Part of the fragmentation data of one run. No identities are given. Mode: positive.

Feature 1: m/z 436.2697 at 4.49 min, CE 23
91.8989 924
150.0514 825
150.0591 808
152.8146 770
228.8122 847
276.0416 999
289.0421 731
321.0389 803

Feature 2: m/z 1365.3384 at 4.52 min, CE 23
193.0495 174
194.0531 49
202.0892 64
385.0920 79
386.0957 79
577.1339 76
578.1355 86
599.1148 43
770.1828 94
771.1810 80
1347.3135 111
1348.3115 999
1348.5085 68
1349.3229 64

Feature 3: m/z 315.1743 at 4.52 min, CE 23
157.9578 999
225.9906 980
301.1203 819
311.2939 829

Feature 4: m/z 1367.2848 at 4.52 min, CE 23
1350.3124 5
1367.2842 999

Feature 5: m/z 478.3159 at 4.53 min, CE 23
56.9611 853
63.8909 776
97.1107 786
176.0909 770
217.9676 818
336.8986 760
337.2727 999
354.6756 815
374.3674 730

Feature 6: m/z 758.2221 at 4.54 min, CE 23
149.0449 97
158.0180 58
167.0557 99
221.0850 185
225.0428 112
239.0948 137
281.0511 455
299.0615 999
341.0167 98
355.0699 382
359.0287 247
415.0360 401
429.0881 590
503.1069 561

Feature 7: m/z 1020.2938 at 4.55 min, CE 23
141.1822 25
166.8322 26
193.0499 124
385.0926 66
427.1400 50
451.8511 23
524.2709 31
529.5092 22
533.2666 23
615.0778 23
671.4223 22
1003.2650 999
1004.2704 75

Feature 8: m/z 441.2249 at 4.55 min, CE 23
103.8530 21
129.8336 21
143.8588 19
210.2020 21
230.7610 20
258.8406 22
384.9815 22
441.2244 999

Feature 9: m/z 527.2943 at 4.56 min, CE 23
57.9692 64
100.9476 62
109.0125 72
145.9966 63
164.0085 287
202.0657 104
364.2932 106
386.2764 415
387.2893 137
390.7260 62
437.2541 62
483.2474 142
484.2502 999
527.2951 937

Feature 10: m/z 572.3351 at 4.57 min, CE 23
82.0352 25
89.0596 59
94.0145 24
133.0857 31
177.1124 37
184.0731 999
252.2278 26
438.3375 24
572.3398 140

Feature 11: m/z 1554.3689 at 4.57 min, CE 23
183.0777 22
193.0497 280
379.6712 26
385.0922 244
577.1334 259
643.2617 22
699.8427 26
769.1750 218
961.2179 228
1175.2324 28
1368.2876 29
1486.9526 27
1537.3447 999
1538.3463 112

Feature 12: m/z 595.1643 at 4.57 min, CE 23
184.0732 999
185.0770 61
578.1358 95

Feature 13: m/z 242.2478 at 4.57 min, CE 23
94.9131 6
171.9189 7
216.2102 7
242.2477 999

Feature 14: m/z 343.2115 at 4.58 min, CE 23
79.0197 814
118.9623 778
160.0942 812
275.1946 918
336.2827 999

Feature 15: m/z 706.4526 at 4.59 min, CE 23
171.8794 207
184.0735 999
186.0823 213
202.0890 380
203.9967 201
259.1693 290
333.0414 202
440.1007 199
467.5077 252
505.5503 246
661.2635 296

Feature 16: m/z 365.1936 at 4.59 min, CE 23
51.0778 29
68.9097 23
69.9512 24
79.0308 26
365.1929 999

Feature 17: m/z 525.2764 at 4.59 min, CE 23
83.9834 23
164.0081 49
184.0733 869
185.0768 267
186.0780 80
221.1471 18
251.2049 18
482.2355 79
483.2486 70
525.2755 999

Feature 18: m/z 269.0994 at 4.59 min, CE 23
269.0993 999
269.1900 9
269.2260 10
269.2455 5

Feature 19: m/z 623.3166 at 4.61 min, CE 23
135.0068 13
184.0731 362
185.0766 42
203.0532 17
265.0081 33
283.0188 121
341.3042 37
443.2531 198
605.3032 31
623.3156 999

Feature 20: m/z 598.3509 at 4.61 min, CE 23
131.1146 27
136.8208 29
184.0732 999
195.7998 26
282.3383 26
316.7816 26
439.4815 24
487.2209 31
488.5815 26
521.3180 25
535.9683 25
552.2465 47
598.3459 144

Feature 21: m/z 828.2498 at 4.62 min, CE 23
149.0235 33
193.0499 74
235.0966 65
577.1329 31
811.2231 999
812.2270 36

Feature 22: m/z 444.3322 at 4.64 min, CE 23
64.8946 719
104.0046 625
168.9033 559
182.8820 574
214.2097 590
359.0290 999
369.0161 639
372.3748 621

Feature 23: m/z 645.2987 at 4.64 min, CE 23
133.0858 33
153.0484 29
184.0728 46
272.3351 28
286.9904 188
345.8018 36
411.9705 29
435.8622 33
438.9345 25
465.1946 42
465.2350 750
541.2438 32
563.1131 28
645.2972 999

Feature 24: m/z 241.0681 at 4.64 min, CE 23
54.9861 643
79.9686 603
118.9480 717
168.2114 655
175.0827 623
241.0691 999

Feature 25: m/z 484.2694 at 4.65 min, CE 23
59.0452 623
202.0657 959
219.0762 643
237.0159 545
277.7580 571
364.2911 527
467.3594 999

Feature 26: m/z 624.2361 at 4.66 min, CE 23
184.0732 999
185.0769 128
185.9828 31
186.0777 60
265.0080 45
271.8931 30
283.0191 129
295.1023 62
327.0127 30
419.0997 29
443.2521 145
444.2557 210

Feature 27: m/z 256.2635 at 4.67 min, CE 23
256.2632 999

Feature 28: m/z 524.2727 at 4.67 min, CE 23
104.1069 36
167.9796 21
184.0733 999
185.0770 107
186.0776 75
463.2191 31
481.2316 58
506.3505 34
524.2725 852

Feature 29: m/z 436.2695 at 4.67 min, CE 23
57.9247 999
62.9228 869
95.9735 846
114.9141 933
116.9756 907
288.7479 892
361.0075 903

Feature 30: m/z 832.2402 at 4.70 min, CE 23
202.9017 96
221.0841 152
239.0952 204
281.0513 128
299.0621 367
355.0697 999
363.6694 88
415.0374 158
429.0898 113
517.9594 90
630.2054 79
657.2540 89
676.2606 90
815.2112 89

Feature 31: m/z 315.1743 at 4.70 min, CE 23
59.9418 893
76.9512 885
91.1277 851
108.1280 879
148.8567 916
161.8199 802
176.9576 999
201.1595 973

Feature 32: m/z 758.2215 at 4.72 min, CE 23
149.0450 128
167.0559 88
184.0735 101
221.0851 168
239.0954 192
281.0509 368
295.1035 128
299.0617 999
341.0189 113
355.0702 381
359.0283 325
415.0362 470
429.0888 692
503.1074 614

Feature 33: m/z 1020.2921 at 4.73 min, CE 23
149.0237 28
193.0494 144
235.0960 27
385.0910 99
427.1382 90
769.1743 30
917.1900 31
1003.2651 999
1004.2652 62

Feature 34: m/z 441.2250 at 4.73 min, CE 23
63.9787 15
91.8671 19
171.0508 17
346.1309 18
381.0885 15
402.4152 18
441.2245 999

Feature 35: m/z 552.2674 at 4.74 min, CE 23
145.9973 19
164.0083 155
167.9797 22
184.0730 150
185.0764 39
389.3037 46
411.2513 18
411.2841 54
441.2379 67
484.2793 20
506.2611 108
509.2261 44
509.2644 339
552.2639 999

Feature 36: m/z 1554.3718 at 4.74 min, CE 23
193.0496 205
194.0536 28
347.7174 24
385.0916 224
386.0958 78
577.1329 164
578.1371 98
769.1772 84
770.1790 103
961.2205 96
962.2223 107
1537.3525 76
1538.3458 999
1539.3633 62

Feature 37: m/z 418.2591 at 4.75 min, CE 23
61.9420 884
75.0261 999
218.8302 830
283.9917 802

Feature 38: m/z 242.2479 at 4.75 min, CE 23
202.0658 6
242.2478 999

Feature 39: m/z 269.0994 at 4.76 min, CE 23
269.0993 999
269.1899 9
269.2263 13
269.2470 7

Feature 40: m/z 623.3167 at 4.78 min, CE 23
98.9709 17
104.1071 18
169.1738 16
184.0732 531
185.0768 93
186.1303 16
202.0657 26
265.0071 24
271.8051 16
283.0189 80
443.2526 167
461.2661 35
605.3074 24
623.3159 999

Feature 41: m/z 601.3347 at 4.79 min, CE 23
89.0596 889
107.9675 644
109.8640 706
132.0415 734
156.8649 679
184.0730 999
294.1697 697
341.3055 942
390.6663 630
397.1666 663
412.9984 663
490.2824 676
498.2790 648

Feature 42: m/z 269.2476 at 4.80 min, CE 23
269.0993 999
269.1903 11
269.2261 16
269.2474 13

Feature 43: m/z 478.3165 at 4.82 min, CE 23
88.8943 948
167.0227 999
217.1030 854
220.2145 938

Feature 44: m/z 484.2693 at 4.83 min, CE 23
63.9056 134
71.9044 184
131.0112 133
191.8862 135
239.7597 164
323.7813 146
327.2005 145
386.3387 157
467.3551 183
484.2748 999

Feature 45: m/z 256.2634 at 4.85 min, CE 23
256.2632 999

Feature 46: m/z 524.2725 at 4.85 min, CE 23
88.9784 34
104.1069 299
105.1103 62
184.0733 827
184.8033 27
185.0771 131
186.0778 78
463.2191 180
481.2335 146
506.3513 119
524.2731 999

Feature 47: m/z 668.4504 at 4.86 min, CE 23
88.0133 93
110.0894 88
184.0733 999
185.0770 122
202.0657 149
257.9255 106
276.7656 109
636.4225 365
668.4411 210

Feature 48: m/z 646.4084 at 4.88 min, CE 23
89.0598 44
92.9785 36
184.0732 999
213.1387 46
221.1419 41
284.7371 46
410.2547 47
435.2477 36
466.2378 41
646.4101 452

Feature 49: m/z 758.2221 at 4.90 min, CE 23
149.0451 129
167.0558 74
221.0846 134
239.0951 177
281.0512 369
295.1033 84
299.0616 999
341.0177 76
355.0705 322
359.0280 388
415.0370 370
429.0883 613
503.1072 564
690.4365 66

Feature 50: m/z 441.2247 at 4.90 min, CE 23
75.0823 18
116.9724 17
186.0134 20
198.7752 23
389.0860 17
441.2240 999

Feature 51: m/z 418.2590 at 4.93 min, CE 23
52.8990 851
77.8871 754
139.9737 747
187.1797 999
221.8499 763
235.0303 976
263.8564 757
363.1713 895
409.7563 798

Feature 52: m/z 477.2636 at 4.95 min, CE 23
254.1463 138
301.0861 342
333.1134 260
365.1391 829
413.2114 999
445.2378 507
477.2651 246

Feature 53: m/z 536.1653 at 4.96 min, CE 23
104.1070 413
140.1866 76
167.0549 81
184.0733 999
247.8013 99
281.0511 133
287.6989 76
299.0617 288
333.6708 84
345.9198 77
415.0379 121
428.4883 86
493.2910 101
518.3594 178

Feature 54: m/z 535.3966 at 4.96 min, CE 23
70.0077 16
147.8492 15
184.0733 32
229.2889 19
259.9350 17
280.0543 21
299.0606 37
394.3042 53
503.1076 22
520.1069 21
531.0674 22
535.3962 999

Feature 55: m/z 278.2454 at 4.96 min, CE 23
68.0981 113
100.8912 97
131.8564 96
202.0891 195
278.2450 999

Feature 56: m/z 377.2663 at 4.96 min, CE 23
104.9116 22
117.8954 19
147.0701 18
202.0891 40
209.1174 35
225.2551 17
344.7475 18
355.3184 19
377.2661 999

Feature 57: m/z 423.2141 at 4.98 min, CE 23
60.9376 32
65.9077 30
67.9948 30
133.0861 42
134.8568 34
286.2598 28
423.2141 999

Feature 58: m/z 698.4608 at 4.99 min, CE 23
86.0964 78
184.0733 999
221.0847 52
225.0428 52
239.0949 104
295.1031 128
341.1228 51
369.1219 101
515.3701 480
537.3442 87
639.3632 870
649.4367 63
664.4545 449
664.5219 59

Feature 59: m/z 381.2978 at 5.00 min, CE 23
136.9122 13
144.0954 15
144.1035 14
202.0656 31
253.8888 12
381.2978 999

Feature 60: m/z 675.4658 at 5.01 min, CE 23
184.0732 999
185.0767 38

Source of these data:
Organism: Homo sapiens
Instrument: Thermo Orbitrap Exploris 240
Preparation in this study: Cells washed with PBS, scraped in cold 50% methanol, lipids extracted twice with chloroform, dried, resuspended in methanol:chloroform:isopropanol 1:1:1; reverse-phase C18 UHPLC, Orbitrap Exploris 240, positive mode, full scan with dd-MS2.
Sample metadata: time: 24 hours post infection; treatment: mock infection; material: cultured fibroblast cells; strain: HFF-hTERT fibroblasts; infection status: Uninfected
Study: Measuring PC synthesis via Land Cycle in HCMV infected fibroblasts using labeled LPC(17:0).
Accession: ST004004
